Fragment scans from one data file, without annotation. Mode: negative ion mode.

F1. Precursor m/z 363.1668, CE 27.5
59.0126,1.00

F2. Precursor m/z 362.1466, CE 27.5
59.0126,1.00
140.0710,0.73

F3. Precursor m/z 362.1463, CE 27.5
59.0126,1.00
140.0711,0.80

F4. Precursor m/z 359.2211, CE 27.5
59.0126,0.25
70.0092,0.03
277.2178,1.00
278.2210,0.09
359.2216,0.24

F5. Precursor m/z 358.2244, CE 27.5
59.0125,0.05
61.9872,1.00
69.8868,0.09

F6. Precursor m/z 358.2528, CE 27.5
59.0126,1.00
59.5761,0.17
66.1453,0.14
71.5013,0.30
122.3355,0.19
137.0602,0.25
298.1472,0.27

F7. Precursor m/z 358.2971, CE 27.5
59.0127,1.00

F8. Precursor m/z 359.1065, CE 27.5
59.0127,0.74
109.0291,0.11
121.0283,0.10
135.0443,0.33
174.9914,0.08
201.0249,0.08
201.0916,0.27
217.0033,0.40
323.1293,1.00
324.1316,0.08

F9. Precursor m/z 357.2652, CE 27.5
59.0126,0.34
121.0287,0.08
295.2646,0.20
297.2440,0.87
298.2477,0.10
357.2653,1.00

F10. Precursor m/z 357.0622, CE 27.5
121.0287,1.00
122.0320,0.04
181.0655,0.07
225.0558,0.05
313.0724,0.09
357.0622,0.38

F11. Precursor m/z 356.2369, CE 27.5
59.0127,1.00
61.9873,0.42
71.0127,0.28
89.0238,0.28
121.0288,0.47

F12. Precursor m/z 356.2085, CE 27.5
59.0127,0.05
61.9871,1.00
121.0290,0.04

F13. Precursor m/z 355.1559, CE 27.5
91.0543,0.13
109.0286,0.54
121.0287,0.17
135.0445,1.00
200.0842,0.06
215.1077,0.18
297.1139,0.48
337.1452,0.81
338.1487,0.10
355.1581,0.07

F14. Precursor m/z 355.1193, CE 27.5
57.0334,0.19
83.0127,0.09
125.0236,1.00
174.0317,0.05
206.0219,0.03
229.0871,0.33
355.1195,0.30

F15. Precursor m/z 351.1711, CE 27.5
59.0126,0.27
95.0492,0.04
195.1387,0.08
223.1332,0.05
231.1017,0.04
275.2028,0.03
278.1139,0.09
293.2127,0.35
314.0794,0.08
351.1717,1.00

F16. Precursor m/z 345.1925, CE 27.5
59.0126,1.00
211.1338,0.07

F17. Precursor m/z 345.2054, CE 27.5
59.0126,0.25
263.2020,1.00
264.2050,0.10
345.2055,0.23

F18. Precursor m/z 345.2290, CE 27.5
83.0492,0.02
99.0805,0.03
123.0807,0.01
125.0963,0.02
141.0914,0.02
151.1119,0.01
181.1229,0.11
227.1288,0.04
245.1394,0.03
345.2287,1.00

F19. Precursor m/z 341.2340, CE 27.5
59.0126,0.21
71.0127,0.12
84.0206,0.14
89.0234,0.15
97.0285,0.09
171.1022,0.48
179.0558,0.08
193.1230,0.06
225.1497,0.06
341.2337,1.00

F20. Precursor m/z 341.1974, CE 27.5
59.0126,0.35
71.0127,0.23
73.0284,0.26
89.0234,0.25
119.0341,0.11
169.1232,0.14
179.0559,0.13
243.1241,1.00
323.1873,0.19
341.1976,0.61

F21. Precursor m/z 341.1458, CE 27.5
59.0126,1.00
71.0127,0.60
85.0284,0.09
89.0234,0.57
101.0235,0.33
113.0236,0.23
119.0342,0.24
161.0451,0.21
179.0557,0.24
281.1246,0.36

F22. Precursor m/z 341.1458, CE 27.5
59.0126,1.00
71.0127,0.60
85.0284,0.09
89.0234,0.57
101.0235,0.33
113.0236,0.23
119.0342,0.24
161.0451,0.21
179.0557,0.24
281.1246,0.36

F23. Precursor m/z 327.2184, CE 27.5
97.0649,0.03
113.0964,0.04
123.0808,0.04
125.0963,0.07
141.0913,0.04
153.0915,0.18
155.1072,0.04
171.1023,0.10
217.1082,0.10
327.2183,1.00

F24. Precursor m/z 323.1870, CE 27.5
57.0334,0.19
59.0127,0.71
73.0284,0.20
83.0492,0.15
179.1073,0.23
197.1177,0.14
225.1131,0.60
291.1973,0.24
305.1765,0.18
323.1868,1.00

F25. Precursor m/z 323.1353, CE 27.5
59.0126,0.77
71.0127,0.34
85.0283,0.09
87.0076,0.03
89.0234,0.36
101.0234,0.22
113.0236,0.14
119.0341,0.18
149.0445,0.04
323.1351,1.00

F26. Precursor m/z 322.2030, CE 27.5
128.1074,0.07
130.0866,1.00
135.0444,0.04
322.2029,0.38

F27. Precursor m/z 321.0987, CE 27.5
109.0286,0.18
134.0366,0.32
147.0445,0.14
173.0603,0.30
187.0762,0.13
188.0839,0.24
201.0919,0.17
233.1183,0.19
277.1086,1.00
321.0984,0.13

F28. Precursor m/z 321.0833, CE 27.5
57.0334,0.78
59.0126,0.71
99.0443,0.64
110.0602,0.64
113.0235,0.62
122.0603,0.79
136.0397,0.64
161.0451,1.00
247.1093,0.65
259.1090,0.84

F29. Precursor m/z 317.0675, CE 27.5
57.0334,0.15
83.0128,0.05
125.0237,1.00
176.0112,0.10
191.0349,0.12
317.0673,0.18

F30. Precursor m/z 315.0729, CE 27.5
71.0126,0.03
108.0208,1.00
109.0288,0.29
152.0109,0.81
153.0188,0.29
315.0729,0.81

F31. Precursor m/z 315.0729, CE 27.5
108.0208,1.00
109.0287,0.39
152.0109,0.56
153.0189,0.25
315.0728,0.89

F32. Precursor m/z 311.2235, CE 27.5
59.0127,0.06
113.0964,0.05
121.1015,0.02
125.0962,0.02
139.1121,0.22
171.1022,0.34
185.1183,0.02
211.1339,0.04
293.2129,0.26
311.2234,1.00

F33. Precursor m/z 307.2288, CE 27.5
59.0126,0.02
71.0127,0.01
161.0444,0.02
184.0009,0.01
307.2287,1.00

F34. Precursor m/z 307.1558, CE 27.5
59.0126,0.22
71.0127,0.10
72.9920,0.22
83.0491,0.16
113.9950,1.00
149.0238,0.10
161.0449,0.11
219.1030,0.10
279.1608,0.16
307.1556,0.98

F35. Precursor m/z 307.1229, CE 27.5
59.0127,0.04
74.9896,0.04
93.0004,0.04
159.0842,0.07
223.0283,0.47
224.0294,0.03
291.0916,1.00
292.0927,0.09
307.1273,0.04

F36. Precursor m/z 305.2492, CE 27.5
59.0126,0.02
71.0127,0.02
71.0637,0.02
71.0671,0.02
203.0345,0.01
250.0805,0.02
281.9939,0.01
305.2491,1.00

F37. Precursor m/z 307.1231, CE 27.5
74.9896,0.04
159.0842,0.07
223.0285,0.48
224.0289,0.04
291.0917,1.00
292.0927,0.09
307.1245,0.04

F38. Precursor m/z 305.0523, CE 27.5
59.0126,0.39
71.0127,0.30
72.9920,0.68
87.0079,0.69
103.0028,1.00
109.0286,0.37
123.0443,0.40
137.0239,0.29
139.0396,0.29
305.0519,0.64

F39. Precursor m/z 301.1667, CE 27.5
134.9933,0.05
161.0634,0.06
203.0563,0.03
217.0721,0.81
218.0734,0.05
285.1354,0.33
286.1371,0.03
301.1667,1.00

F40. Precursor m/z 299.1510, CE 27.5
59.0126,1.00
117.0337,0.07
145.0289,0.39

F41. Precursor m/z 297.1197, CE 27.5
59.0126,1.00
71.0127,0.47
72.9920,0.25
85.0284,0.14
89.0234,0.38
101.0234,0.24
113.0236,0.17
119.0340,0.14
135.0656,0.13
297.1199,0.27

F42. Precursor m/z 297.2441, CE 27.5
59.0126,0.18
71.0127,0.04
85.0284,0.01
89.0235,0.02
101.0235,0.03
161.0445,0.02
183.0119,0.03
237.0984,0.04
279.2341,0.02
297.2442,1.00

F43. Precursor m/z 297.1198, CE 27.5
59.0126,1.00
71.0127,0.54
72.9920,0.31
85.0284,0.16
89.0234,0.34
101.0234,0.22
113.0236,0.20
207.0508,0.22
237.0981,0.17
297.1207,0.21

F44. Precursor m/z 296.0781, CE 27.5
59.0126,0.16
72.9919,0.47
87.0078,0.11
130.0652,0.15
147.0444,0.11
170.0607,0.09
188.0724,0.09
206.0819,0.11
278.0671,0.12
296.0782,1.00

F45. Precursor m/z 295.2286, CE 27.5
59.0126,0.14
113.0962,0.03
157.0865,0.61
277.2178,0.56
278.2212,0.03
281.1062,0.02
295.2285,1.00

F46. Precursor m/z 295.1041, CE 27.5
59.0126,0.60
71.0127,0.30
75.0076,0.09
85.0285,0.06
89.0234,0.39
101.0234,0.21
113.0236,0.12
115.0392,0.06
119.0341,0.16
295.1040,1.00

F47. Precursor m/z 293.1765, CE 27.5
71.0127,0.08
177.0917,0.05
192.1151,0.07
205.1232,0.07
220.1468,0.47
221.1546,1.00
222.1577,0.07
236.1055,0.71
237.1093,0.05
293.1769,0.12

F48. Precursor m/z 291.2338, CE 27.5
59.0125,0.01
61.9407,0.01
71.0315,0.04
76.1063,0.01
85.0099,0.01
190.0706,0.01
209.0137,0.02
239.0472,0.01
289.2188,0.01
291.2336,1.00

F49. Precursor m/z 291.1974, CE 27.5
139.1121,0.01
148.9809,0.01
219.2120,0.05
263.2022,0.02
291.1972,1.00

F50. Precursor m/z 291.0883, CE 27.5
161.0239,0.91
162.0270,0.03
177.0188,0.05
273.0775,0.05
291.0880,1.00

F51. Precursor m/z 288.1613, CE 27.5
59.0126,0.04
108.0447,0.04
109.0286,0.04
134.0240,0.33
135.0321,0.08
136.0397,0.35
137.0238,0.02
149.0476,0.02
176.0348,0.05
288.1612,1.00

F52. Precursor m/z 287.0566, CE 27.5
57.0333,0.11
83.0127,0.05
125.0236,1.00
161.0238,0.41
177.0551,0.04
287.0568,0.34

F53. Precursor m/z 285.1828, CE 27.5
59.0126,1.00
83.0492,0.03
225.1614,0.10

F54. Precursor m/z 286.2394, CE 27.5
59.0126,0.01
70.0286,0.01
74.0600,0.01
118.0499,0.01
240.2337,0.02
242.2126,0.01
268.2288,0.01
286.2393,1.00

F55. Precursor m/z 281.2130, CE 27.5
59.0127,0.24
71.0127,0.02
99.0805,0.02
101.0233,0.02
113.0234,0.01
161.0451,0.02
195.1389,0.20
221.0665,0.01
263.2022,0.17
281.2130,1.00

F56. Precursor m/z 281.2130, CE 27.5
59.0127,0.24
71.0127,0.02
99.0805,0.02
101.0233,0.02
113.0234,0.01
161.0451,0.02
195.1389,0.20
221.0665,0.01
263.2022,0.17
281.2130,1.00

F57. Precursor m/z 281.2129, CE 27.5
59.0126,0.08
83.0492,0.01
109.0649,0.01
113.0964,0.01
127.1121,0.10
141.1279,0.04
199.1704,0.01
235.2069,0.09
236.2108,0.01
281.2128,1.00

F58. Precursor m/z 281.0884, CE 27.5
59.0127,0.40
71.0126,0.55
72.9920,0.28
85.0284,0.52
87.0076,0.29
103.0026,0.12
113.0235,0.86
133.0135,0.12
207.0511,0.36
281.0883,1.00

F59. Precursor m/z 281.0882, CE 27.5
57.0332,0.09
59.0127,0.65
71.0127,0.54
85.0284,0.46
87.0077,0.25
88.9870,0.27
101.0233,0.12
113.0236,0.75
205.0716,0.10
281.0881,1.00

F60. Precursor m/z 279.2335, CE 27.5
69.7043,0.05
279.2336,1.00

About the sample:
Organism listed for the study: Ormosia hosiei
Mass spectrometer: Q Exactive
Dataset: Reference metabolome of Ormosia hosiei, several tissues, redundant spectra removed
